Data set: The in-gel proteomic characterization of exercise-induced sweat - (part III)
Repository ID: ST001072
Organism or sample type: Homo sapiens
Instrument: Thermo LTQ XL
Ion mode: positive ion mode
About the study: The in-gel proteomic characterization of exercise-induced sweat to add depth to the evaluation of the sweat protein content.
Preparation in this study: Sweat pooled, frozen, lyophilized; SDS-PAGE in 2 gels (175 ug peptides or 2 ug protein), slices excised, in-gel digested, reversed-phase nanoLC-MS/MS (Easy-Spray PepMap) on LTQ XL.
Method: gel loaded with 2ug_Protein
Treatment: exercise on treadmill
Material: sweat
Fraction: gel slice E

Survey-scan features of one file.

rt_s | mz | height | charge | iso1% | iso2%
1793 | 889.352 | 1.9e5 | 2 | 143 | -
1793 | 887.852 | 1.9e5 | - | - | -
1793 | 520.239 | 1.9e5 | - | - | -
1793 | 1181.514 | 1.8e5 | - | - | -
1793 | 406.196 | 1.8e5 | - | - | -
1793 | 398.166 | 1.6e5 | - | - | -
1793 | 817.440 | 1.6e5 | - | - | -
1793 | 664.328 | 1.6e5 | - | - | -
1793 | 1336.614 | 1.5e5 | - | - | -
1793 | 591.234 | 1.5e5 | 3 | 86 | -
1793 | 1161.171 | 1.5e5 | - | - | -
1793 | 1326.543 | 1.5e5 | - | - | -
1793 | 1737.242 | 1.4e5 | - | - | -
1793 | 528.770 | 1.3e5 | - | - | -
1793 | 706.338 | 1.2e5 | - | - | -
1793 | 688.313 | 1.2e5 | - | - | -
1793 | 828.395 | 1.2e5 | - | - | -
1793 | 884.349 | 1.2e5 | 2 | 67 | -
1793 | 1294.563 | 1.1e5 | - | - | -
1793 | 656.283 | 1.1e5 | - | - | -
1793 | 1311.559 | 1.0e5 | - | - | -
1793 | 896.834 | 1.0e5 | - | - | -
1793 | 1070.435 | 9.2e4 | - | - | -
1793 | 419.191 | 8.9e4 | - | - | -
1793 | 549.301 | 8.7e4 | - | - | -
1793 | 1773.692 | 7.9e4 | - | - | -
1793 | 499.181 | 7.7e4 | - | - | -
1793 | 1164.156 | 7.6e4 | - | - | -
1793 | 1408.600 | 5.1e4 | - | - | -
1797 | 581.581 | 2.5e5 | - | - | -
1797 | 892.479 | 2.1e5 | - | - | -
1797 | 575.266 | 1.7e5 | - | - | -
1797 | 890.843 | 1.6e5 | - | - | -
1797 | 567.259 | 1.5e5 | - | - | -
1797 | 595.323 | 1.2e5 | - | - | -
1797 | 900.845 | 1.1e5 | - | - | -
1802 | 730.021 | 1.6e5 | 3 | 110 | -
1802 | 862.911 | 1.4e5 | - | - | -
1802 | 883.846 | 5.8e4 | - | - | -
1807 | 477.233 | 2.7e5 | - | - | -
1807 | 606.277 | 1.4e5 | - | - | -
1807 | 1425.256 | 1.2e5 | - | - | -
1807 | 760.402 | 6.9e4 | - | - | -
1807 | 1736.240 | 5.1e4 | - | - | -
1814 | 848.360 | 1.4e5 | 1 | 44 | -
1814 | 1032.428 | 1.1e5 | 2 | 74 | -
1814 | 797.081 | 7.3e4 | - | - | -
1814 | 1009.380 | 6.2e4 | - | - | -
1820 | 871.387 | 2.6e5 | - | - | -
1820 | 629.291 | 1.8e5 | 1 | 39 | -
1820 | 1424.921 | 1.4e5 | 1 | 61 | -
1820 | 387.166 | 1.3e5 | - | - | -
1820 | 1492.615 | 1.1e5 | 1 | 67 | -
1820 | 1493.282 | 1.1e5 | - | - | -
1820 | 684.333 | 8.9e4 | 3 | 141 | -
1820 | 799.889 | 6.6e4 | - | - | -
1820 | 651.274 | 4.3e4 | - | - | -
1820 | 619.986 | 2.7e4 | - | - | -
1827 | 1377.238 | 2.0e5 | - | - | -
1827 | 559.307 | 1.6e5 | - | - | -
1827 | 1425.590 | 1.2e5 | - | - | -
1827 | 974.443 | 1.2e5 | - | - | -
1827 | 1377.573 | 9.7e4 | - | - | -
1827 | 963.091 | 7.2e4 | - | - | -
1827 | 1383.895 | 6.9e4 | - | - | -
1827 | 1426.257 | 5.4e4 | - | - | -
1827 | 528.191 | 4.1e4 | - | - | -
1827 | 1493.949 | 3.9e4 | - | - | -
1827 | 715.277 | 2.3e4 | - | - | -
1833 | 588.696 | 1.9e5 | - | - | -
1833 | 588.295 | 1.5e5 | - | - | -
1833 | 988.456 | 1.2e5 | 2 | 159 | -
1833 | 617.283 | 1.2e5 | 2 | 67 | -
1833 | 735.368 | 1.0e5 | - | - | -
1833 | 976.462 | 4.3e4 | - | - | -
1833 | 1370.220 | 3.0e4 | - | - | -
1833 | 856.436 | 3.0e4 | - | - | -
1841 | 751.351 | 8.6e4 | - | - | -
1841 | 783.384 | 2.3e4 | - | - | -
1849 | 1442.645 | 1.9e5 | 1 | 81 | 31
1849 | 685.434 | 9.1e4 | - | - | -
1849 | 1208.545 | 6.0e4 | - | - | -
1849 | 800.390 | 5.8e4 | - | - | -
1849 | 356.068 | 2.8e4 | - | - | -
1856 | 571.275 | 1.2e5 | - | - | -
1856 | 389.250 | 8.1e4 | - | - | -
1856 | 883.998 | 7.5e4 | - | - | -
1864 | 966.944 | 1.1e5 | - | - | -
1864 | 557.303 | 3.9e4 | - | - | -
1864 | 1423.899 | 3.8e4 | 3 | 179 | -
1870 | 1429.240 | 8.9e4 | - | - | -
1870 | 1428.906 | 7.5e4 | - | - | -
1870 | 1428.570 | 7.5e4 | - | - | -
1877 | 702.833 | 1.8e5 | - | - | -
1877 | 848.359 | 1.5e5 | 1 | 51 | -
1877 | 562.268 | 1.1e5 | - | - | -
1877 | 1389.515 | 8.8e4 | - | - | -
1884 | 765.389 | 2.9e5 | 2 | 87 | -
1884 | 1132.529 | 2.4e5 | - | - | -
1884 | 666.569 | 2.1e5 | - | - | -
1884 | 687.832 | 1.6e5 | 2 | 75 | -
1884 | 1245.610 | 1.5e5 | - | - | -
1884 | 681.576 | 1.2e5 | - | - | -
1884 | 717.369 | 1.1e5 | - | - | -
1884 | 670.324 | 1.1e5 | 2 | 54 | -
1884 | 588.496 | 8.3e4 | - | - | -
1891 | 632.284 | 2.7e5 | 2 | 64 | -
1891 | 1263.571 | 1.9e5 | 1 | 58 | 17
1891 | 355.069 | 9.5e4 | - | - | -
1895 | 630.263 | 9.8e4 | - | - | -
1895 | 427.169 | 9.3e4 | - | - | -
1895 | 561.232 | 9.1e4 | - | - | -
1895 | 610.287 | 9.0e4 | - | - | -
1895 | 398.170 | 8.2e4 | - | - | -
1895 | 470.210 | 7.1e4 | - | - | -
1895 | 537.769 | 6.6e4 | - | - | -
1895 | 589.227 | 6.3e4 | - | - | -
1895 | 605.238 | 6.1e4 | - | - | -
1899 | 635.281 | 2.8e5 | - | - | -
1899 | 1044.485 | 2.7e5 | 2 | 123 | -
1899 | 643.263 | 2.5e5 | - | - | -
1899 | 1540.279 | 2.2e5 | 1 | 73 | -
1899 | 674.078 | 2.0e5 | - | - | -
1899 | 1191.975 | 2.0e5 | - | - | -
1899 | 1588.965 | 1.9e5 | 3 | 177 | -
1899 | 673.827 | 1.9e5 | 2 | 62 | -
1899 | 1155.962 | 1.6e5 | - | - | -
1899 | 1540.945 | 1.5e5 | - | - | -
1899 | 646.775 | 8.8e4 | - | - | -
1899 | 974.486 | 8.7e4 | - | - | -
1899 | 651.249 | 7.5e4 | - | - | -
1899 | 424.506 | 7.3e4 | - | - | -
1899 | 512.196 | 5.9e4 | - | - | -
1899 | 1437.908 | 4.2e4 | - | - | -
1904 | 1192.225 | 2.2e5 | - | - | -
1904 | 1540.614 | 2.1e5 | - | - | -
1904 | 993.902 | 1.5e5 | - | - | -
1904 | 1192.476 | 1.4e5 | - | - | -
1904 | 673.577 | 9.7e4 | - | - | -
1904 | 539.262 | 9.4e4 | - | - | -
1904 | 539.464 | 8.7e4 | - | - | -
1904 | 606.275 | 6.7e4 | - | - | -
1904 | 1444.250 | 5.6e4 | - | - | -
1909 | 861.894 | 1.1e5 | - | - | -
1909 | 969.446 | 6.9e4 | - | - | -
1909 | 429.088 | 5.9e4 | - | - | -
1916 | 1653.685 | 1.9e5 | - | - | -
1916 | 1432.578 | 1.8e5 | - | - | -
1916 | 1200.160 | 1.8e5 | - | - | -
1916 | 1798.733 | 1.8e5 | 2 | 184 | -
1916 | 1572.661 | 1.5e5 | 2 | 99 | -
1916 | 1654.192 | 1.4e5 | - | - | -
1916 | 1433.226 | 1.3e5 | - | - | -
1916 | 1390.094 | 1.2e5 | - | - | -
1916 | 1200.495 | 1.1e5 | - | - | -
1916 | 1433.555 | 1.1e5 | - | - | -
1916 | 1321.200 | 9.4e4 | 3 | 181 | -
1916 | 528.191 | 9.3e4 | - | - | -
1916 | 1440.548 | 6.6e4 | - | - | -
1916 | 1430.892 | 6.1e4 | 3 | 258 | -
1916 | 1982.305 | 5.1e4 | - | - | -
1922 | 1376.898 | 1.9e5 | - | - | -
1922 | 913.903 | 1.5e5 | 2 | 88 | -
1922 | 1428.234 | 1.4e5 | - | - | -
1922 | 1427.564 | 1.3e5 | 1 | 109 | -
1922 | 886.849 | 3.1e4 | - | - | -
1930 | 1424.575 | 1.7e5 | 1 | 76 | -
1930 | 1196.988 | 8.1e4 | - | - | -
1930 | 1595.648 | 5.9e4 | - | - | -
1930 | 1594.978 | 5.2e4 | 1 | 119 | -
1938 | 1486.250 | 2.8e5 | - | - | -
1938 | 1486.588 | 2.7e5 | - | - | -
1938 | 1880.782 | 2.7e5 | 1 | 170 | 82
1938 | 1735.734 | 2.5e5 | 1 | 66 | -
1938 | 1800.248 | 2.3e5 | 1 | 61 | -
1938 | 1424.242 | 2.1e5 | 1 | 20 | -
1938 | 1800.752 | 2.1e5 | - | - | -
1938 | 1736.236 | 1.9e5 | - | - | -
1938 | 1385.559 | 1.6e5 | 1 | 61 | -
1938 | 1376.565 | 1.6e5 | 1 | 55 | -
1938 | 1486.932 | 1.5e5 | 1 | 128 | -
1938 | 1655.207 | 1.4e5 | - | - | -
1938 | 1376.232 | 1.4e5 | - | - | -
1938 | 668.266 | 1.4e5 | - | - | -
1938 | 819.286 | 1.4e5 | 1 | 43 | -
1938 | 1115.191 | 1.1e5 | - | - | -
1938 | 1115.708 | 9.9e4 | - | - | -
1938 | 1115.458 | 9.6e4 | 2 | 97 | -
1938 | 1114.940 | 9.5e4 | - | - | -
1938 | 1655.704 | 9.4e4 | - | - | -
1938 | 1032.676 | 7.4e4 | - | - | -
1938 | 1233.251 | 7.1e4 | - | - | -
1938 | 1209.554 | 5.8e4 | - | - | -
1938 | 1310.089 | 4.1e4 | - | - | -
1938 | 690.247 | 3.6e4 | - | - | -
1945 | 1482.933 | 1.4e5 | - | - | -
1945 | 1472.139 | 1.3e5 | - | - | -
1952 | 1482.597 | 1.1e5 | 1 | 93 | -
1952 | 1483.266 | 1.0e5 | - | - | -
1952 | 1112.450 | 7.0e4 | - | - | -
